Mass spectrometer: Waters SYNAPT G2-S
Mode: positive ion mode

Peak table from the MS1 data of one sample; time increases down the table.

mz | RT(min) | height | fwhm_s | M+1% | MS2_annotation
487.1641 | 12.39 | 3.1e3 | 17 | - |
127.0391 | 12.39 | 1.7e3 | 15 | - |
613.1569 | 12.45 | 2.1e4 | 15 | 27 |
240.2321 | 12.45 | 3.6e3 | 343 | 20 |
635.1407 | 12.45 | 1.8e3 | 12 | - |
417.0443 | 12.45 | 1.8e3 | 25 | 42 |
651.1122 | 12.45 | 1.7e3 | 12 | - |
161.0240 | 12.45 | 1.4e3 | 25 | - |
399.0343 | 12.45 | 1.2e3 | 33 | - |
264.0403 | 12.45 | 9.5e2 | 28 | - |
359.0246 | 12.53 | 1.4e3 | 48 | - |
328.6954 | 12.53 | 1.3e3 | 23 | - |
166.1077 | 12.72 | 1.7e3 | 290 | - |
184.0735 | 12.86 | 6.7e4 | 16 | 5 |
262.0504 | 12.86 | 6.8e3 | 12 | - |
125.0002 | 12.86 | 3.7e3 | 15 | - |
286.0865 | 12.86 | 2.7e3 | 15 | - |
240.2697 | 13.47 | 9.9e2 | 56 | - |
139.0507 | 13.52 | 9.7e2 | 104 | - |
705.1827 | 13.66 | 5.4e3 | 20 | 37 |
689.2073 | 13.66 | 5.2e3 | 20 | 30 |
325.1123 | 13.66 | 4.3e3 | 23 | - |
487.1649 | 13.66 | 2.7e3 | 15 | - |
667.2263 | 13.66 | 2.0e3 | 15 | - |
684.2525 | 13.66 | 1.7e3 | 15 | - |
836.2430 | 13.66 | 1.4e3 | 20 | - |
399.0346 | 13.66 | 1.3e3 | 25 | - |
649.2160 | 13.74 | 1.7e3 | 15 | - |
268.2632 | 13.86 | 1.6e3 | 133 | - |
227.1833 | 13.86 | 1.1e3 | 241 | - |
374.9989 | 13.94 | 1.7e3 | 128 | - |
150.1129 | 13.99 | 2.0e3 | 372 | - |
156.9622 | 14.07 | 5.4e3 | 230 | - |
180.9984 | 14.07 | 2.0e3 | 254 | - |
296.1699 | 14.13 | 9.8e2 | 162 | - |
203.1503 | 14.27 | 7.2e3 | 32 | 8 |
297.2163 | 14.27 | 1.1e3 | 101 | - |
155.9784 | 14.40 | 1.1e3 | 205 | - |
138.9516 | 14.46 | 2.0e3 | 221 | - |
198.9726 | 14.46 | 1.6e3 | 177 | - |
240.9647 | 14.46 | 9.5e2 | 184 | - |
246.1811 | 14.54 | 4.2e4 | 33 | 13 |
170.9776 | 14.54 | 2.6e3 | 217 | - |
100.0762 | 14.54 | 1.9e3 | 36 | - |
177.0034 | 14.54 | 1.9e3 | 234 | - |
162.9880 | 14.54 | 1.7e3 | 201 | - |
140.9674 | 14.60 | 1.7e3 | 201 | - |
205.0346 | 14.68 | 3.2e3 | 245 | 22 |
605.3062 | 14.74 | 9.8e2 | 15 | - |
263.0375 | 14.80 | 6.2e3 | 197 | - |
359.0251 | 14.80 | 1.8e3 | 161 | - |
103.9561 | 14.93 | 1.4e3 | 319 | - |
401.0714 | 15.01 | 1.7e3 | 113 | 33 |
264.0383 | 15.01 | 1.0e3 | 164 | - |
281.0490 | 15.07 | 1.3e4 | 319 | - |
357.2495 | 15.07 | 2.7e3 | 36 | - |
245.0271 | 15.07 | 1.0e3 | 121 | - |
239.0011 | 15.15 | 2.1e3 | 166 | - |
613.1891 | 15.21 | 9.4e2 | 40 | - |
832.2382 | 15.26 | 5.8e4 | 28 | 78 |
838.2330 | 15.26 | 1.3e3 | 40 | - |
310.2029 | 15.26 | 1.1e3 | 33 | - |
194.8862 | 15.40 | 1.1e3 | 80 | - |
722.5005 | 15.40 | 9.9e2 | 37 | - |
282.0507 | 15.48 | 2.6e3 | 252 | - |
192.8882 | 15.54 | 1.1e3 | 77 | - |
787.6095 | 15.54 | 9.5e2 | 37 | - |
801.6343 | 15.62 | 1.5e3 | 32 | 58 |
780.7035 | 15.62 | 1.2e3 | 28 | 54 |
486.5013 | 15.62 | 9.7e2 | 80 | 35 |
792.7032 | 15.62 | 9.4e2 | 25 | - |
416.0359 | 15.68 | 2.7e3 | 170 | - |
794.7195 | 15.68 | 2.3e3 | 28 | 64 |
768.7038 | 15.68 | 2.1e3 | 28 | 64 |
841.6678 | 15.68 | 1.9e3 | 28 | 72 |
827.6470 | 15.68 | 1.2e3 | 24 | 76 |
400.9838 | 15.68 | 1.1e3 | 145 | - |
825.6897 | 15.68 | 9.5e2 | 15 | 61 |
355.0693 | 15.74 | 1.1e4 | 234 | 35 |
415.0356 | 15.74 | 5.7e3 | 199 | - |
341.0172 | 15.74 | 5.5e3 | 162 | - |
326.9656 | 15.74 | 4.1e3 | 114 | 28 |
266.9988 | 15.74 | 3.3e3 | 127 | - |
815.6494 | 15.74 | 3.0e3 | 28 | 44 |
841.6580 | 15.74 | 2.5e3 | 20 | 54 |
803.6474 | 15.74 | 2.5e3 | 28 | 56 |
429.0875 | 15.74 | 2.4e3 | 231 | - |
820.7319 | 15.74 | 2.4e3 | 20 | 81 |
268.9779 | 15.74 | 2.3e3 | 110 | - |
417.0338 | 15.74 | 1.8e3 | 98 | 31 |
834.7458 | 15.74 | 1.8e3 | 32 | - |
283.0473 | 15.74 | 1.7e3 | 117 | - |
789.6325 | 15.74 | 1.6e3 | 28 | 57 |
829.6536 | 15.74 | 1.6e3 | 28 | - |
324.9858 | 15.74 | 1.5e3 | 70 | - |
847.7535 | 15.74 | 1.4e3 | 20 | - |
209.0117 | 15.74 | 1.4e3 | 187 | - |
343.0145 | 15.74 | 1.4e3 | 105 | - |
806.7195 | 15.74 | 1.2e3 | 25 | - |
846.7543 | 15.74 | 1.1e3 | 33 | - |
291.9937 | 15.74 | 1.1e3 | 118 | - |
796.7328 | 15.82 | 4.5e3 | 28 | 56 |
843.6801 | 15.82 | 4.0e3 | 24 | 54 |
822.7511 | 15.82 | 4.0e3 | 35 | - |
823.7518 | 15.82 | 3.5e3 | 32 | - |
808.7357 | 15.82 | 2.9e3 | 28 | 69 |
782.7192 | 15.82 | 2.4e3 | 33 | 50 |
834.7534 | 15.82 | 2.3e3 | 20 | 84 |
342.0178 | 15.82 | 2.2e3 | 73 | - |
829.6697 | 15.82 | 1.9e3 | 32 | 84 |
721.5110 | 15.82 | 1.7e3 | 37 | - |
523.4727 | 15.82 | 1.0e3 | 40 | - |
371.1007 | 15.82 | 9.7e2 | 194 | - |
848.7663 | 15.87 | 3.9e3 | 25 | 61 | C53H102NO6+
817.6649 | 15.87 | 3.8e3 | 25 | 69 |
831.6825 | 15.87 | 3.7e3 | 32 | 46 |
837.7661 | 15.87 | 3.1e3 | 28 | - |
801.6890 | 15.87 | 1.6e3 | 24 | 31 |
549.4847 | 15.87 | 1.2e3 | 25 | - |
832.6723 | 15.87 | 1.1e3 | 32 | - |
537.4866 | 15.87 | 1.1e3 | 25 | - |
827.7031 | 15.87 | 1.1e3 | 28 | - |
849.7827 | 15.87 | 1.0e3 | 28 | - |
209.9151 | 15.87 | 9.5e2 | 70 | - |
810.7496 | 15.95 | 5.0e3 | 32 | 55 | TG 47:0, C50H96O6 [M+NH4]+
836.7641 | 15.95 | 3.2e3 | 28 | - |
815.7058 | 15.95 | 1.5e3 | 25 | 44 |
829.7225 | 15.95 | 1.4e3 | 37 | 62 |
577.5160 | 15.95 | 1.0e3 | 40 | - |
824.7652 | 16.01 | 5.1e3 | 37 | 55 |
845.6969 | 16.01 | 4.7e3 | 25 | 46 |
343.9916 | 16.01 | 2.0e3 | 187 | - |
551.5019 | 16.01 | 1.9e3 | 25 | - |
839.7822 | 16.01 | 1.6e3 | 37 | 31 |
838.7801 | 16.09 | 3.5e3 | 28 | 46 | TG 49:0, C52H100O6 [M+NH4]+
823.7640 | 16.09 | 1.3e3 | 20 | - |
357.0119 | 16.29 | 2.3e3 | 162 | - |
503.1058 | 16.43 | 1.6e3 | 227 | - |
207.0324 | 16.49 | 2.5e3 | 215 | - |
522.5958 | 16.49 | 1.1e3 | 69 | - |
550.6269 | 16.62 | 6.1e3 | 107 | 44 |
221.0842 | 16.62 | 1.8e3 | 202 | - |
102.0918 | 16.62 | 1.0e3 | 142 | - |
710.1974 | 16.68 | 9.3e2 | 40 | - |
822.7473 | 16.76 | 1.0e3 | 137 | - |
611.1828 | 16.82 | 1.4e4 | 251 | - |
663.4531 | 16.82 | 2.8e3 | 32 | - |
327.0771 | 16.82 | 1.1e3 | 212 | - |
297.0455 | 16.90 | 1.9e3 | 215 | - |
684.2005 | 16.96 | 5.5e4 | 247 | - |
612.1807 | 16.96 | 1.0e4 | 259 | - |
267.9981 | 16.96 | 9.5e2 | 162 | - |
760.2178 | 17.04 | 3.1e4 | 271 | 49 |
610.1822 | 17.04 | 2.5e4 | 251 | - |
536.1635 | 17.04 | 5.7e3 | 244 | 56 |
688.1973 | 17.04 | 5.6e3 | 219 | - |
209.1648 | 17.04 | 2.1e3 | 159 | - |
310.2004 | 17.10 | 2.0e3 | 235 | 27 |
206.1178 | 17.10 | 1.2e3 | 207 | - |
750.5199 | 17.10 | 1.1e3 | 80 | 58 |
759.2195 | 17.16 | 3.9e4 | 279 | - |
371.2263 | 17.16 | 1.1e3 | 235 | - |
368.4241 | 17.37 | 1.1e3 | 80 | - |
764.2105 | 17.37 | 9.9e2 | 32 | 43 |
309.2163 | 17.37 | 9.7e2 | 163 | - |
371.0641 | 17.43 | 1.8e3 | 244 | - |
758.2189 | 17.51 | 5.5e4 | 275 | - |
308.1850 | 17.51 | 2.3e3 | 252 | - |
689.1967 | 17.51 | 2.0e3 | 162 | 43 |
685.2013 | 17.57 | 3.4e4 | 252 | - |
686.1993 | 17.57 | 2.7e4 | 248 | 43 |
762.2159 | 17.57 | 6.9e3 | 235 | - |
764.2172 | 17.57 | 1.1e3 | 60 | 39 |
237.1956 | 17.63 | 1.4e3 | 154 | - |
613.1808 | 17.71 | 4.4e3 | 235 | 48 |
327.2005 | 17.85 | 1.4e3 | 222 | - |
195.1572 | 17.85 | 1.0e3 | 222 | - |
125.0714 | 17.91 | 1.2e3 | 175 | - |
284.0253 | 17.91 | 1.1e3 | 94 | - |
710.2039 | 17.91 | 1.1e3 | 198 | - |
764.2082 | 17.99 | 9.9e2 | 24 | - |
214.2530 | 18.10 | 1.5e3 | 242 | - |
763.2150 | 18.18 | 2.8e3 | 157 | - |
664.4544 | 18.18 | 1.4e3 | 445 | - |
752.2270 | 18.24 | 1.3e3 | 37 | - |
133.0863 | 18.46 | 1.4e3 | 235 | - |
343.9935 | 18.58 | 1.1e3 | 40 | - |
763.2284 | 18.58 | 1.0e3 | 25 | - |
237.2325 | 18.66 | 9.7e2 | 214 | - |
369.3840 | 18.80 | 1.1e3 | 60 | 31 |
726.2236 | 18.85 | 1.3e3 | 57 | - |
837.2357 | 18.93 | 1.7e3 | 138 | - |
487.5063 | 18.93 | 9.7e2 | 48 | - |
124.0871 | 18.99 | 1.4e3 | 170 | - |
689.2055 | 19.05 | 1.0e3 | 28 | - |
283.1747 | 19.19 | 1.1e3 | 215 | - |
346.3097 | 19.19 | 1.1e3 | 72 | - |
781.1453 | 19.52 | 1.2e3 | 37 | - |
726.2257 | 19.60 | 1.5e3 | 52 | - |
356.0730 | 19.80 | 1.4e3 | 24 | - |
727.2240 | 20.35 | 1.5e3 | 170 | - |
804.2399 | 20.41 | 1.3e3 | 133 | - |
725.2264 | 20.47 | 3.1e3 | 198 | - |
153.0905 | 20.54 | 1.7e3 | 73 | - |
459.4759 | 20.54 | 1.1e3 | 52 | - |
192.1392 | 20.60 | 9.8e2 | 56 | - |
727.2270 | 20.74 | 1.5e3 | 60 | - |
551.6325 | 20.88 | 1.2e3 | 56 | - |
706.1272 | 21.21 | 1.6e3 | 40 | - |
327.2006 | 21.29 | 1.0e3 | 81 | - |
782.1496 | 21.49 | 9.9e2 | 32 | - |
725.2171 | 21.62 | 1.0e3 | 40 | - |
763.2235 | 22.35 | 1.1e3 | 28 | - |
804.2423 | 22.57 | 9.7e2 | 68 | - |
